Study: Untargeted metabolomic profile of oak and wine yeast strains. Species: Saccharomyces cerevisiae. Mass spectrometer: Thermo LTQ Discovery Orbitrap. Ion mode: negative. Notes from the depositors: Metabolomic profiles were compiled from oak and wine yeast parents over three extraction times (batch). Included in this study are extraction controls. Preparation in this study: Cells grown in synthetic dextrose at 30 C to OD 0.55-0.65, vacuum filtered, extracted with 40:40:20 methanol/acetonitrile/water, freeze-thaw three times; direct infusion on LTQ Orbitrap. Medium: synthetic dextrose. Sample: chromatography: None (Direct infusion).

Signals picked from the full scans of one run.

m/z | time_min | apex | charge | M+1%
72.795 | 0.04 | 8.4e4 | - | -
163.770 | 0.04 | 6.9e4 | - | -
655.060 | 0.06 | 3.1e5 | - | -
654.600 | 0.06 | 1.1e5 | - | -
72.798 | 0.06 | 6.3e4 | - | -
654.837 | 0.06 | 2.9e5 | - | -
654.568 | 0.06 | 1.4e5 | - | -
654.515 | 0.06 | 1.3e5 | - | -
96.960 | 0.07 | 1.8e6 | - | -
654.533 | 0.07 | 1.5e5 | - | -
326.593 | 0.07 | 1.2e5 | - | -
163.792 | 0.07 | 8.2e4 | - | -
163.716 | 0.07 | 6.1e4 | - | -
655.154 | 0.08 | 2.5e5 | - | -
259.022 | 0.08 | 9.2e4 | - | -
338.988 | 0.08 | 8.9e4 | - | -
216.919 | 0.08 | 6.2e4 | - | -
655.119 | 0.09 | 3.7e5 | - | -
326.612 | 0.09 | 1.6e5 | - | -
314.864 | 0.09 | 1.0e5 | - | -
216.897 | 0.09 | 4.4e4 | - | -
397.075 | 0.09 | 3.0e4 | - | -
655.233 | 0.10 | 3.8e5 | - | -
163.817 | 0.10 | 1.3e5 | - | -
404.044 | 0.10 | 5.5e4 | - | -
72.801 | 0.10 | 5.4e4 | - | -
163.876 | 0.10 | 5.2e4 | - | -
178.963 | 0.10 | 4.7e4 | - | -
699.699 | 0.10 | 3.6e4 | - | -
655.486 | 0.10 | 3.8e5 | - | -
174.089 | 0.10 | 1.2e5 | - | -
325.184 | 0.10 | 1.1e5 | - | -
677.496 | 0.10 | 1.0e5 | 1 | 37
306.076 | 0.10 | 1.0e5 | - | -
72.844 | 0.10 | 5.2e4 | - | -
217.012 | 0.10 | 2.9e4 | - | -
96.960 | 0.11 | 1.1e7 | - | -
655.446 | 0.11 | 4.8e5 | - | -
655.760 | 0.11 | 2.7e5 | - | -
163.849 | 0.11 | 8.9e4 | - | -
163.916 | 0.11 | 7.6e4 | - | -
72.858 | 0.11 | 6.8e4 | - | -
195.725 | 0.11 | 5.0e4 | - | -
655.731 | 0.12 | 4.0e5 | - | -
72.850 | 0.12 | 9.2e4 | - | -
163.911 | 0.12 | 8.4e4 | - | -
163.936 | 0.12 | 8.3e4 | - | -
72.841 | 0.12 | 8.2e4 | - | -
72.865 | 0.12 | 5.7e4 | - | -
72.873 | 0.12 | 4.5e4 | - | -
321.177 | 0.12 | 3.4e4 | - | -
655.905 | 0.13 | 2.3e5 | - | -
655.884 | 0.13 | 2.3e5 | - | -
163.927 | 0.13 | 8.0e4 | - | -
163.958 | 0.13 | 6.6e4 | - | -
163.931 | 0.13 | 6.5e4 | - | -
72.842 | 0.13 | 6.2e4 | - | -
72.855 | 0.13 | 6.1e4 | - | -
72.871 | 0.13 | 4.7e4 | - | -
72.866 | 0.13 | 4.5e4 | - | -
330.851 | 0.14 | 3.4e5 | - | -
59.014 | 0.14 | 1.8e5 | - | -
171.139 | 0.14 | 1.8e5 | - | -
234.878 | 0.14 | 1.5e5 | - | -
143.035 | 0.14 | 1.4e5 | - | -
163.864 | 0.14 | 1.1e5 | - | -
271.228 | 0.14 | 9.3e4 | - | -
98.965 | 0.14 | 8.5e4 | - | -
163.856 | 0.14 | 8.0e4 | - | -
292.894 | 0.14 | 4.6e4 | - | -
96.960 | 0.14 | 1.4e7 | - | -
194.928 | 0.14 | 3.2e6 | - | -
232.883 | 0.14 | 2.6e6 | - | -
227.202 | 0.14 | 1.9e6 | 1 | 13
79.958 | 0.14 | 1.3e6 | - | -
255.233 | 0.14 | 6.5e5 | 1 | 16
98.956 | 0.14 | 6.0e5 | - | -
89.025 | 0.14 | 5.0e5 | - | -
216.909 | 0.14 | 4.1e5 | - | -
655.628 | 0.14 | 3.6e5 | - | -
196.923 | 0.14 | 2.4e5 | - | -
281.248 | 0.14 | 2.1e5 | 1 | 30
311.169 | 0.14 | 1.5e5 | - | -
199.170 | 0.14 | 1.2e5 | - | -
466.773 | 0.14 | 1.1e5 | - | -
253.217 | 0.14 | 1.0e5 | - | -
102.056 | 0.14 | 9.8e4 | - | -
370.804 | 0.14 | 8.3e4 | - | -
163.905 | 0.14 | 7.3e4 | - | -
265.148 | 0.14 | 7.1e4 | - | -
332.847 | 0.14 | 6.5e4 | - | -
233.883 | 0.14 | 6.0e4 | - | -
196.932 | 0.14 | 5.5e4 | - | -
130.088 | 0.14 | 5.0e4 | - | -
314.877 | 0.14 | 4.9e4 | - | -
72.848 | 0.14 | 4.6e4 | - | -
195.927 | 0.14 | 4.4e4 | - | -
368.807 | 0.15 | 4.9e5 | - | -
655.966 | 0.15 | 1.9e5 | - | -
352.833 | 0.15 | 1.4e5 | - | -
234.883 | 0.15 | 9.6e4 | - | -
72.853 | 0.15 | 7.9e4 | - | -
72.843 | 0.15 | 7.4e4 | - | -
163.952 | 0.15 | 6.9e4 | - | -
163.969 | 0.15 | 5.4e4 | - | -
72.868 | 0.15 | 5.2e4 | - | -
81.953 | 0.15 | 5.1e4 | - | -
72.861 | 0.15 | 4.9e4 | - | -
72.859 | 0.15 | 4.8e4 | - | -
428.818 | 0.15 | 4.7e4 | - | -
326.577 | 0.16 | 2.2e5 | - | -
163.889 | 0.16 | 1.5e5 | - | -
504.729 | 0.16 | 1.2e5 | - | -
97.960 | 0.16 | 8.4e4 | - | -
297.153 | 0.16 | 6.8e4 | - | -
81.649 | 0.16 | 2.4e4 | - | -
91.040 | 0.17 | 2.0e5 | - | -
119.035 | 0.17 | 1.6e5 | - | -
163.831 | 0.17 | 1.4e5 | - | -
654.754 | 0.17 | 6.5e4 | - | -
72.817 | 0.17 | 6.2e4 | - | -
299.259 | 0.17 | 5.6e4 | - | -
163.773 | 0.17 | 5.4e4 | - | -
234.887 | 0.17 | 4.9e4 | - | -
506.726 | 0.17 | 4.8e4 | - | -
72.769 | 0.17 | 2.7e4 | - | -
655.421 | 0.18 | 3.9e5 | - | -
655.271 | 0.18 | 2.7e5 | - | -
163.826 | 0.18 | 1.1e5 | - | -
87.009 | 0.18 | 9.4e4 | - | -
72.856 | 0.18 | 5.4e4 | - | -
72.824 | 0.18 | 5.3e4 | - | -
281.969 | 0.18 | 4.6e4 | - | -
326.622 | 0.18 | 4.4e4 | - | -
699.713 | 0.18 | 3.8e4 | - | -
655.304 | 0.18 | 5.4e5 | - | -
655.212 | 0.18 | 2.1e5 | 3 | 137
326.594 | 0.18 | 1.7e5 | - | -
163.821 | 0.18 | 1.4e5 | - | -
654.968 | 0.18 | 1.2e5 | - | -
163.861 | 0.18 | 8.6e4 | - | -
488.755 | 0.18 | 5.5e4 | - | -
485.917 | 0.18 | 5.1e4 | - | -
195.717 | 0.18 | 4.9e4 | - | -
96.961 | 0.19 | 8.5e6 | - | -
163.871 | 0.19 | 9.4e4 | - | -
163.920 | 0.19 | 8.1e4 | - | -
72.838 | 0.19 | 6.3e4 | - | -
326.560 | 0.20 | 1.3e5 | - | -
163.804 | 0.20 | 1.0e5 | - | -
163.798 | 0.20 | 8.2e4 | - | -
390.789 | 0.20 | 3.5e4 | - | -
194.937 | 0.21 | 7.1e5 | - | -
655.602 | 0.21 | 3.5e5 | - | -
206.937 | 0.21 | 1.0e5 | - | -
163.876 | 0.21 | 9.0e4 | - | -
254.958 | 0.21 | 8.7e4 | - | -
280.985 | 0.21 | 6.0e4 | - | -
163.978 | 0.21 | 5.1e4 | - | -
180.060 | 0.21 | 4.6e4 | - | -
277.023 | 0.22 | 6.0e5 | - | -
655.454 | 0.22 | 4.4e5 | - | -
232.893 | 0.22 | 3.1e5 | - | -
314.979 | 0.22 | 2.5e5 | - | -
495.042 | 0.22 | 2.3e5 | - | -
78.959 | 0.22 | 1.4e5 | - | -
277.033 | 0.22 | 4.7e5 | 1 | 8
655.032 | 0.22 | 4.2e5 | 3 | 84
655.083 | 0.22 | 2.8e5 | - | -
654.867 | 0.22 | 1.8e5 | - | -
450.902 | 0.22 | 1.7e5 | - | -
654.836 | 0.22 | 1.4e5 | - | -
270.839 | 0.22 | 1.2e5 | - | -
163.752 | 0.22 | 1.1e5 | - | -
163.758 | 0.22 | 8.6e4 | - | -
217.012 | 0.22 | 8.6e4 | - | -
163.766 | 0.22 | 7.9e4 | - | -
72.780 | 0.22 | 7.3e4 | - | -
72.789 | 0.22 | 6.8e4 | - | -
406.763 | 0.22 | 5.9e4 | - | -
272.056 | 0.22 | 5.8e4 | - | -
338.989 | 0.22 | 5.5e4 | - | -
72.801 | 0.22 | 5.0e4 | - | -
364.064 | 0.22 | 3.4e4 | - | -
75.009 | 0.22 | 3.3e4 | - | -
127.052 | 0.22 | 3.1e4 | - | -
179.056 | 0.23 | 5.1e5 | - | -
146.046 | 0.23 | 3.6e5 | - | -
71.014 | 0.23 | 2.4e5 | - | -
655.736 | 0.23 | 1.8e5 | - | -
224.948 | 0.23 | 1.5e5 | - | -
168.991 | 0.23 | 9.5e4 | - | -
163.885 | 0.23 | 8.3e4 | - | -
131.035 | 0.23 | 7.4e4 | - | -
163.777 | 0.23 | 5.8e4 | - | -
232.902 | 0.23 | 5.0e4 | - | -
334.925 | 0.23 | 4.9e4 | - | -
434.928 | 0.23 | 4.3e4 | - | -
116.072 | 0.23 | 3.9e4 | - | -
280.994 | 0.23 | 3.1e4 | - | -
